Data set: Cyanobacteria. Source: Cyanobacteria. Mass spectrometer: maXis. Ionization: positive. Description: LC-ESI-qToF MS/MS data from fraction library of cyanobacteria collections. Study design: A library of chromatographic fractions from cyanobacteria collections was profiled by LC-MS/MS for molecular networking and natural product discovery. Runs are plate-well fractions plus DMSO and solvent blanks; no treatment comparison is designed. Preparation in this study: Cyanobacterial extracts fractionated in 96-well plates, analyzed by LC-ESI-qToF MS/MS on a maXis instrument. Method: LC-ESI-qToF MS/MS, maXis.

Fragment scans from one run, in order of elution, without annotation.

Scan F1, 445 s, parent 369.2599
peaks = [(145.066, 64), (153.985, 93), (165.064, 90), (185.136, 66), (187.148, 67), (245.117, 70), (251.184, 66), (258.274, 60), (273.192, 70), (289.176, 61), (304.728, 73), (312.202, 58), (327.172, 60), (349.283, 63), (351.275, 60), (360.221, 61), (367.217, 69), (367.247, 100)]

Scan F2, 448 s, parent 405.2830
peaks = [(156.054, 9), (176.127, 8), (217.119, 26), (223.132, 9), (226.953, 8), (233.193, 9), (236.133, 9), (245.120, 9), (271.876, 9), (285.174, 9), (315.160, 9), (345.202, 9), (347.219, 93), (348.222, 25), (387.249, 100), (388.250, 24), (389.263, 13), (403.245, 71)]

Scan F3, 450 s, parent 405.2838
peaks = [(105.093, 4), (155.912, 5), (275.118, 4), (275.168, 4), (284.849, 5), (302.014, 5), (327.107, 5), (345.014, 4), (346.204, 5), (347.218, 89), (348.223, 19), (350.220, 4), (385.230, 5), (387.250, 100), (388.250, 29), (389.253, 7), (403.178, 4), (403.243, 31)]

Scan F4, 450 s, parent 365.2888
peaks = [(105.070, 7), (119.079, 6), (133.109, 6), (138.061, 6), (161.097, 10), (175.106, 6), (175.150, 8), (190.968, 7), (221.103, 6), (254.939, 6), (276.212, 6), (278.215, 6), (319.227, 100), (320.226, 19), (321.227, 8), (337.233, 9), (337.274, 21), (347.258, 8)]

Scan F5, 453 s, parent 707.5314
peaks = [(216.115, 33), (216.929, 28), (226.953, 54), (317.206, 28), (341.203, 46), (385.049, 28), (385.238, 44), (387.294, 31), (391.232, 27), (405.260, 100), (460.807, 31), (534.838, 29), (536.870, 27), (613.917, 28), (618.230, 28), (655.695, 30), (687.977, 29), (704.393, 31)]

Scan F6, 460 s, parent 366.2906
peaks = [(111.042, 63), (114.888, 46), (121.098, 61), (158.962, 53), (177.116, 48), (179.109, 46), (188.165, 48), (274.175, 51), (277.221, 84), (286.302, 36), (319.230, 83), (320.242, 100), (331.301, 43), (363.732, 45)]

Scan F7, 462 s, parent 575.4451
peaks = [(135.047, 55), (161.076, 61), (166.086, 57), (174.101, 57), (211.108, 55), (219.103, 63), (225.077, 59), (226.947, 82), (233.038, 54), (235.127, 100), (329.874, 71), (341.234, 54), (371.155, 54), (437.180, 64), (447.790, 58), (458.979, 67), (513.507, 57), (572.414, 59)]

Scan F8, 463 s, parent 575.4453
peaks = [(158.969, 61), (161.096, 59), (226.950, 70), (235.131, 55), (237.140, 60), (249.145, 61), (249.187, 66), (269.953, 48), (288.928, 92), (304.895, 62), (321.248, 50), (359.216, 52), (361.236, 71), (374.949, 62), (497.874, 49), (572.651, 61), (573.042, 55), (573.317, 100)]

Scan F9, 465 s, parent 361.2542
peaks = [(181.082, 7), (223.132, 10), (226.949, 9), (234.158, 23), (235.131, 17), (257.188, 8), (274.189, 14), (275.158, 11), (287.199, 11), (289.178, 7), (303.235, 7), (315.191, 100), (316.195, 18), (319.235, 7), (343.224, 40), (344.228, 7), (345.249, 9), (359.219, 12)]

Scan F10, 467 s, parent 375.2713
peaks = [(192.120, 81), (255.976, 98), (331.859, 88), (347.084, 84), (360.233, 100)]

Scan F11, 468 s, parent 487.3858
peaks = [(219.130, 89), (220.095, 93), (228.131, 82), (245.061, 80), (261.154, 100), (317.145, 84), (353.221, 89), (367.213, 82), (450.061, 80), (463.983, 82)]

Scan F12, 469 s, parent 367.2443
peaks = [(133.104, 23), (139.106, 22), (141.087, 25), (220.925, 26), (223.119, 23), (237.143, 22), (275.214, 25), (279.892, 25), (281.186, 22), (291.233, 24), (301.177, 26), (319.225, 100), (324.191, 28), (325.166, 22), (337.889, 23), (342.172, 24), (345.897, 24), (347.250, 24)]

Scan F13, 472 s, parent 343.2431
peaks = [(121.062, 100), (125.098, 56), (131.086, 74), (133.102, 56), (135.050, 50), (144.092, 66), (151.121, 57), (197.135, 61), (201.168, 72), (239.176, 78), (281.209, 60), (299.201, 72), (299.892, 57), (305.238, 51), (328.230, 76), (337.943, 65), (341.210, 80), (341.276, 77)]

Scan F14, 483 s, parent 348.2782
peaks = [(162.091, 88), (240.181, 78), (266.205, 84), (266.933, 86), (324.908, 76), (345.228, 80), (346.212, 76), (346.253, 100)]

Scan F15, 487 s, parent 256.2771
peaks = [(102.089, 41), (105.932, 52), (127.073, 37), (127.941, 39), (128.146, 40), (134.101, 49), (165.172, 45), (176.103, 41), (177.132, 35), (190.105, 37), (195.169, 48), (195.903, 43), (202.015, 37), (213.115, 35), (237.180, 39), (240.268, 36), (241.265, 37), (243.148, 100)]

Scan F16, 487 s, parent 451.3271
peaks = [(110.039, 24), (123.042, 54), (131.091, 30), (190.976, 26), (209.121, 36), (219.095, 26), (221.159, 33), (303.153, 25), (304.895, 25), (307.187, 61), (308.198, 100), (310.198, 24), (324.231, 24), (337.817, 26), (357.156, 30), (367.262, 25), (384.881, 25), (446.159, 24)]

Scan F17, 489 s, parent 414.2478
peaks = [(177.124, 27), (208.957, 25), (217.118, 27), (227.065, 25), (230.074, 37), (280.890, 25), (284.195, 36), (306.270, 28), (316.164, 25), (331.221, 34), (347.256, 100), (353.259, 28), (363.223, 28), (374.191, 28), (374.264, 25), (376.702, 32), (393.997, 32), (412.101, 28)]

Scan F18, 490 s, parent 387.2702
peaks = [(181.089, 9), (195.099, 9), (217.120, 14), (218.131, 12), (252.103, 8), (258.158, 16), (260.176, 9), (261.148, 12), (269.176, 8), (287.160, 9), (289.169, 10), (290.185, 8), (299.162, 100), (300.163, 32), (369.243, 19), (370.250, 13), (371.244, 8), (385.233, 18)]

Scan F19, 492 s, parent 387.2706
peaks = [(181.083, 10), (195.096, 6), (217.119, 14), (218.121, 8), (220.144, 5), (221.114, 6), (258.159, 13), (261.144, 8), (285.153, 7), (298.152, 5), (299.161, 100), (300.163, 21), (301.167, 9), (316.208, 7), (369.241, 19), (370.243, 10), (385.235, 16), (385.295, 7)]

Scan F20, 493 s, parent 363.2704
peaks = [(131.089, 4), (158.963, 13), (189.130, 8), (194.128, 7), (226.955, 7), (233.149, 9), (234.157, 6), (244.887, 7), (247.164, 8), (263.164, 6), (274.151, 11), (275.162, 100), (276.165, 32), (303.235, 5), (322.279, 5), (345.244, 13), (346.247, 12), (361.241, 7)]

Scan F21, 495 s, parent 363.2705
peaks = [(121.024, 12), (158.960, 13), (175.105, 7), (180.146, 6), (223.130, 33), (226.951, 20), (234.160, 12), (235.134, 8), (246.155, 10), (247.168, 18), (263.163, 8), (275.161, 100), (276.164, 18), (286.309, 7), (306.245, 11), (345.239, 7), (346.248, 32), (361.237, 6)]

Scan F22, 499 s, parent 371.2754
peaks = [(109.099, 6), (117.071, 4), (137.060, 5), (181.086, 7), (191.102, 4), (192.114, 7), (221.113, 8), (225.974, 4), (231.131, 5), (314.178, 5), (317.180, 5), (330.207, 4), (369.238, 100)]

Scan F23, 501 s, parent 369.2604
peaks = [(107.961, 34), (109.097, 34), (137.062, 40), (152.090, 32), (181.083, 64), (187.853, 35), (192.107, 80), (221.110, 100), (226.084, 32), (260.138, 34), (272.171, 61), (315.297, 39), (325.216, 36), (327.186, 39), (340.205, 41), (351.285, 43), (355.157, 33), (367.225, 81)]

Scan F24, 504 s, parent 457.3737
peaks = [(107.970, 37), (119.065, 40), (153.016, 35), (213.056, 38), (233.111, 37), (243.936, 35), (313.177, 42), (345.241, 71), (353.809, 40), (381.849, 35), (387.251, 67), (389.306, 35), (404.828, 35), (405.165, 37), (409.228, 100), (410.237, 43), (455.244, 45), (455.311, 53)]

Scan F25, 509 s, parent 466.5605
peaks = [(136.048, 64), (155.041, 60), (158.969, 66), (175.040, 60), (179.890, 58), (188.017, 60), (226.950, 66), (247.892, 67), (264.996, 56), (277.182, 74), (290.144, 58), (369.234, 100), (423.193, 56), (432.120, 63), (442.296, 59), (443.188, 60), (451.311, 56), (464.321, 81)]

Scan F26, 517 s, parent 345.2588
peaks = [(106.858, 64), (133.111, 76), (137.139, 61), (143.074, 81), (164.010, 90), (205.125, 76), (227.233, 61), (251.206, 69), (264.242, 66), (278.895, 60), (284.208, 54), (290.799, 63), (297.177, 87), (304.263, 59), (305.257, 64), (327.112, 83), (343.192, 100), (343.229, 89)]

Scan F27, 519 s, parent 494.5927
peaks = [(158.962, 36), (220.940, 36), (226.949, 54), (242.277, 30), (245.151, 32), (250.919, 40), (262.923, 40), (288.921, 100), (311.194, 33), (341.231, 32), (345.236, 37), (355.852, 33), (387.215, 34), (421.769, 32), (450.162, 33), (461.760, 33), (491.315, 33), (492.348, 36)]

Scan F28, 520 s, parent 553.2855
peaks = [(135.077, 53), (206.922, 64), (254.142, 57), (265.275, 59), (273.145, 51), (285.108, 52), (287.132, 60), (288.919, 72), (315.312, 85), (372.945, 63), (419.172, 100), (420.187, 52), (440.857, 63), (507.340, 49), (518.328, 62), (542.520, 51), (550.618, 54), (551.503, 62)]

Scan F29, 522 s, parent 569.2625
peaks = [(132.870, 43), (158.961, 57), (178.135, 41), (226.954, 90), (243.947, 48), (249.119, 42), (314.274, 44), (356.908, 43), (360.229, 43), (362.925, 90), (430.908, 100), (432.903, 46), (434.844, 43), (443.226, 47), (470.920, 48), (485.777, 44), (515.247, 47), (551.514, 54)]

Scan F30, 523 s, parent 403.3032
peaks = [(177.089, 21), (178.096, 77), (207.098, 61), (208.100, 24), (217.119, 32), (218.128, 57), (246.118, 24), (247.130, 100), (248.129, 22), (250.116, 16), (258.153, 34), (259.183, 13), (263.116, 24), (287.160, 51), (331.674, 17), (352.941, 14), (397.160, 13), (401.239, 23)]

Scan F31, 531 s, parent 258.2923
peaks = [(123.115, 51), (152.192, 40), (177.121, 35), (177.959, 40), (178.989, 39), (190.976, 36), (212.119, 49), (215.886, 52), (218.188, 37), (241.203, 36), (241.262, 38), (256.157, 39), (256.257, 100), (256.296, 28)]

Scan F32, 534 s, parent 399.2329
peaks = [(138.063, 43), (167.062, 100), (170.052, 34), (178.097, 56), (207.098, 34), (217.118, 71), (226.936, 34), (243.934, 33), (247.131, 32), (248.139, 33), (258.159, 55), (262.924, 76), (287.156, 32), (350.761, 48), (355.957, 39), (383.406, 44), (397.200, 35), (397.260, 38)]

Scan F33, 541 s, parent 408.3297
peaks = [(138.051, 15), (150.088, 9), (178.119, 16), (179.127, 9), (185.141, 10), (192.138, 11), (206.154, 22), (220.164, 12), (221.174, 76), (226.945, 15), (234.162, 9), (236.161, 19), (250.177, 100), (266.170, 44), (309.154, 11), (362.217, 9), (362.304, 17), (406.289, 23)]

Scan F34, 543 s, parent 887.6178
peaks = [(190.081, 23), (226.951, 39), (493.260, 22), (549.254, 27), (550.247, 23), (566.899, 21), (577.236, 21), (591.260, 40), (593.270, 25), (609.265, 100), (610.278, 57), (611.269, 23), (676.454, 19), (706.499, 19), (743.317, 19), (810.744, 19), (820.578, 20), (869.575, 20)]

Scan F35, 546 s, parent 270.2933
peaks = [(99.903, 98), (127.075, 81), (133.070, 94), (133.976, 74), (146.113, 76), (150.097, 74), (184.989, 94), (205.096, 85), (205.193, 87), (222.161, 87), (223.173, 96), (236.029, 100), (250.191, 85), (251.206, 72), (251.234, 76), (255.292, 74), (255.883, 81), (256.945, 87)]

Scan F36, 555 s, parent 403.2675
peaks = [(119.084, 11), (155.110, 9), (177.086, 16), (178.096, 64), (179.098, 13), (191.101, 9), (207.097, 72), (208.100, 12), (217.118, 48), (218.125, 44), (219.135, 15), (223.094, 11), (247.128, 100), (257.149, 26), (258.159, 33), (287.159, 24), (303.158, 36), (357.236, 15)]

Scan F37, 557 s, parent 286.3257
peaks = [(105.038, 4), (125.090, 4), (184.085, 4), (185.135, 4), (247.130, 5), (248.264, 5), (268.295, 5), (284.292, 100)]

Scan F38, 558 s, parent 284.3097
peaks = [(203.177, 84), (216.919, 100), (240.261, 78), (244.136, 84), (277.958, 78), (282.285, 96)]

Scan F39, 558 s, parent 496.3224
peaks = [(226.947, 5), (286.151, 4), (333.221, 4), (494.562, 100)]

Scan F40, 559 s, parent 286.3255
peaks = [(102.092, 5), (135.052, 4), (141.969, 5), (146.116, 5), (172.987, 4), (174.988, 5), (181.195, 6), (187.151, 4), (216.932, 5), (220.875, 6), (228.131, 4), (256.174, 7), (261.158, 5), (261.882, 5), (267.263, 4), (268.302, 6), (275.149, 5), (284.292, 100)]

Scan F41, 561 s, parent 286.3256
peaks = [(99.115, 15), (133.100, 10), (140.986, 12), (151.157, 10), (164.142, 12), (194.028, 9), (199.233, 9), (203.178, 11), (223.837, 12), (243.158, 19), (246.877, 14), (250.185, 12), (261.898, 16), (263.866, 10), (268.298, 14), (269.296, 9), (284.218, 9), (284.294, 100)]

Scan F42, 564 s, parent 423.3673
peaks = [(203.177, 88), (277.186, 100), (288.921, 86), (293.133, 84), (296.067, 70), (327.228, 68), (331.218, 84), (383.820, 90)]

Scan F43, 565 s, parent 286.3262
peaks = [(95.089, 12), (119.023, 12), (122.060, 30), (127.159, 11), (132.988, 15), (137.854, 12), (162.982, 15), (190.996, 12), (215.157, 14), (220.939, 23), (225.057, 12), (229.218, 12), (247.996, 15), (268.291, 11), (283.291, 14), (284.292, 100)]

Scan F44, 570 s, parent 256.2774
peaks = [(95.086, 38), (97.099, 39), (109.099, 53), (114.970, 31), (153.970, 31), (166.122, 31), (178.982, 32), (205.016, 31), (231.125, 31), (238.254, 100), (243.784, 35)]

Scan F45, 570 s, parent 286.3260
peaks = [(121.100, 48), (134.066, 44), (155.860, 44), (265.040, 66), (268.291, 40), (269.185, 52), (272.112, 40), (284.294, 100), (284.325, 41)]

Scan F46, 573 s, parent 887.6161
peaks = [(176.955, 21), (226.949, 67), (254.247, 20), (294.763, 18), (503.244, 21), (531.252, 31), (548.245, 33), (549.247, 42), (550.250, 32), (591.257, 88), (592.263, 23), (607.263, 23), (608.262, 57), (609.269, 100), (610.268, 58), (611.272, 41), (754.240, 23), (883.520, 24)]

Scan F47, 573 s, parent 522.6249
peaks = [(184.888, 100), (223.132, 62), (224.108, 59), (270.328, 87), (295.738, 58), (342.899, 72), (352.907, 69), (385.223, 56), (520.323, 73), (520.580, 73)]

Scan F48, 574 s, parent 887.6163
peaks = [(133.983, 14), (200.965, 13), (226.950, 19), (352.896, 16), (383.235, 13), (494.564, 12), (506.241, 12), (549.250, 32), (550.249, 37), (559.242, 21), (560.244, 12), (591.263, 44), (592.260, 44), (608.258, 27), (608.411, 13), (609.271, 100), (610.274, 52), (611.274, 25)]

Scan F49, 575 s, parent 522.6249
peaks = [(155.108, 85), (184.887, 74), (194.128, 92), (320.856, 57), (336.772, 79), (337.857, 100), (344.164, 81), (381.301, 92), (391.264, 77), (519.833, 77), (520.342, 94), (520.587, 74), (520.841, 79)]

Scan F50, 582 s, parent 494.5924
peaks = [(226.951, 100), (231.087, 25), (240.237, 19), (240.268, 19), (256.304, 17), (270.316, 31), (276.011, 17), (288.919, 44), (294.948, 21), (300.950, 26), (320.240, 22), (325.763, 22), (362.923, 25), (381.301, 17), (409.828, 17), (433.757, 19), (492.340, 20), (492.553, 56)]

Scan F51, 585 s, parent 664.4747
peaks = [(158.964, 91), (221.026, 68), (249.147, 63), (274.149, 71), (276.156, 61), (305.159, 63), (338.121, 57), (362.929, 100), (383.266, 61), (387.263, 55), (430.915, 89), (462.749, 60), (464.978, 55), (495.260, 99), (592.749, 56), (609.285, 57), (642.303, 60), (661.961, 93)]

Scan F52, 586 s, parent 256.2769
peaks = [(63.962, 64), (118.981, 66), (126.970, 64), (139.986, 69), (147.111, 81), (194.244, 67), (195.080, 64), (197.075, 81), (203.137, 72), (211.132, 100), (220.881, 64), (231.050, 71), (233.933, 86), (239.257, 66)]

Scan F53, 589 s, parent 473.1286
peaks = [(90.975, 9), (116.053, 30), (117.050, 9), (118.049, 8), (172.115, 42), (184.884, 9), (214.209, 10), (230.941, 10), (263.127, 10), (268.026, 10), (270.975, 9), (286.036, 9), (399.147, 8), (401.943, 9), (404.325, 8), (457.690, 11), (471.106, 100), (471.333, 9)]

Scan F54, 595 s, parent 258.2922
peaks = [(97.100, 12), (103.075, 13), (146.874, 11), (165.159, 13), (188.990, 15), (200.917, 10), (202.067, 12), (211.899, 16), (218.156, 11), (220.098, 12), (223.138, 13), (232.047, 15), (233.055, 15), (240.259, 12), (241.272, 13), (246.009, 13), (250.113, 21), (256.263, 100)]

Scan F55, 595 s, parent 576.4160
peaks = [(165.059, 41), (195.103, 44), (216.918, 39), (226.954, 58), (230.926, 39), (239.131, 41), (253.885, 39), (314.246, 40), (316.242, 43), (450.315, 40), (495.551, 40), (535.414, 55), (540.349, 40), (553.334, 40), (565.905, 54), (569.353, 52), (573.391, 100), (574.401, 43)]

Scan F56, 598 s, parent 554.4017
peaks = [(144.077, 67), (158.971, 48), (221.132, 62), (235.130, 62), (352.899, 100), (417.228, 91), (419.997, 67), (551.577, 57), (551.872, 85)]

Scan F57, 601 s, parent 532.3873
peaks = [(144.075, 38), (177.110, 39), (199.127, 36), (226.952, 48), (232.126, 38), (286.034, 37), (291.153, 34), (337.203, 35), (362.920, 38), (392.372, 39), (399.815, 38), (430.898, 35), (488.809, 36), (496.332, 34), (522.373, 35), (529.370, 70), (529.894, 34), (530.377, 100)]

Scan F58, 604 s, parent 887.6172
peaks = [(174.946, 8), (226.950, 8), (504.244, 7), (505.276, 7), (531.240, 15), (536.240, 15), (548.242, 10), (549.249, 41), (550.249, 14), (560.246, 8), (578.245, 7), (591.262, 40), (592.266, 20), (593.273, 9), (608.262, 42), (609.275, 100), (610.275, 54), (611.270, 8)]

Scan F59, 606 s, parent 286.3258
peaks = [(98.962, 100), (116.968, 69), (213.082, 71), (284.291, 75)]

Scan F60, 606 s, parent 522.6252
peaks = [(184.895, 43), (188.099, 42), (211.974, 47), (270.277, 58), (270.315, 45), (271.266, 57), (275.148, 40), (285.333, 46), (301.164, 43), (320.860, 76), (364.358, 40), (388.847, 100), (389.773, 54), (420.254, 42), (426.487, 47), (456.838, 47), (520.573, 65), (520.628, 42)]

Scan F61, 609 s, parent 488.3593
peaks = [(101.005, 45), (133.089, 48), (194.103, 45), (211.115, 49), (226.951, 58), (242.854, 48), (253.293, 50), (351.197, 52), (352.899, 46), (353.911, 67), (401.220, 48), (467.803, 48), (471.792, 48), (478.348, 61), (485.346, 100), (486.351, 58), (486.509, 67), (486.813, 51)]

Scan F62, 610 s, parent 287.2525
peaks = [(105.075, 55), (106.088, 66), (117.072, 56), (121.063, 70), (122.062, 47), (125.126, 54), (131.087, 100), (132.110, 50), (157.100, 56), (161.094, 72), (184.884, 47), (194.872, 51), (200.150, 50), (201.156, 50), (214.165, 46), (243.884, 59), (267.991, 50), (269.233, 94)]

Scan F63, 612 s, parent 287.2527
peaks = [(105.067, 56), (131.087, 34), (135.087, 69), (141.156, 51), (158.969, 61), (159.135, 54), (161.099, 58), (175.114, 54), (182.075, 58), (217.082, 51), (244.227, 49), (268.291, 68), (269.221, 100), (270.228, 56), (285.286, 56)]

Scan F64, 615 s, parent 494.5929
peaks = [(158.963, 29), (213.059, 25), (226.951, 100), (240.261, 25), (240.903, 26), (242.281, 36), (267.806, 21), (312.216, 25), (329.257, 22), (418.782, 21), (427.326, 27), (453.780, 22), (453.826, 35), (454.811, 22), (488.249, 30), (489.798, 22), (492.268, 22), (492.564, 30)]

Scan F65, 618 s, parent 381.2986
peaks = [(104.918, 75), (107.963, 73), (145.949, 85), (157.018, 71), (174.932, 79), (175.955, 100), (184.889, 62), (185.886, 81), (195.127, 69), (226.948, 96), (243.936, 77), (319.239, 85), (352.682, 81), (352.858, 79), (358.952, 69), (379.222, 90), (379.280, 75)]

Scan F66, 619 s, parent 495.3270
peaks = [(158.962, 21), (226.951, 100), (242.282, 28), (270.310, 25), (492.553, 38), (493.552, 29)]

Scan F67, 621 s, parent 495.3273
peaks = [(158.965, 39), (181.884, 31), (212.206, 31), (219.142, 31), (223.126, 45), (226.955, 97), (242.279, 43), (268.301, 32), (270.313, 100), (307.902, 36), (362.926, 45), (471.810, 44), (477.668, 31), (477.968, 36), (487.453, 38), (492.547, 64), (493.094, 35), (493.551, 69)]

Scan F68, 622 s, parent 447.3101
peaks = [(128.951, 48), (158.958, 63), (189.094, 48), (226.950, 100), (242.920, 69), (259.036, 48), (308.894, 54), (332.821, 62), (340.823, 47), (390.225, 49), (391.217, 51), (419.300, 63), (427.342, 56), (441.869, 48), (444.307, 62), (445.237, 73), (445.300, 90), (445.343, 83)]

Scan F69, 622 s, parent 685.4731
peaks = [(158.964, 70), (226.958, 78), (237.076, 88), (243.940, 88), (263.122, 92), (319.165, 78), (320.856, 72), (331.257, 94), (346.794, 76), (363.940, 82), (394.266, 78), (411.414, 96), (425.300, 80), (447.922, 100), (484.772, 72), (540.912, 90), (548.344, 72), (671.465, 88)]

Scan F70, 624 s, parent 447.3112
peaks = [(128.958, 36), (157.090, 33), (178.993, 37), (226.949, 91), (227.947, 34), (242.926, 41), (262.888, 45), (264.274, 36), (275.770, 39), (308.899, 56), (381.302, 100), (387.326, 42), (405.137, 47), (444.333, 66), (444.367, 35), (445.285, 39), (445.323, 82), (445.769, 43)]

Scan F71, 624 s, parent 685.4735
peaks = [(226.950, 100), (346.796, 51), (352.810, 59), (384.066, 53), (448.311, 68), (451.376, 49), (452.378, 49), (643.452, 46), (665.478, 42), (683.375, 61)]

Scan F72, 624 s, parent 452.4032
peaks = [(119.085, 32), (184.903, 42), (366.344, 32), (366.893, 31), (371.171, 33), (371.240, 31), (386.105, 36), (413.262, 100), (414.267, 27), (449.280, 31)]

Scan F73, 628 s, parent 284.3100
peaks = [(157.119, 61), (219.208, 100), (266.284, 71), (268.298, 65)]

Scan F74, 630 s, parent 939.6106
peaks = [(226.950, 100), (294.938, 30), (361.174, 26), (430.920, 79), (466.535, 27), (467.538, 30), (480.551, 32), (501.224, 44), (525.358, 26), (566.888, 40), (573.243, 34), (574.253, 67), (601.261, 27), (618.291, 28), (629.238, 40), (661.264, 34), (702.868, 40), (718.900, 27)]
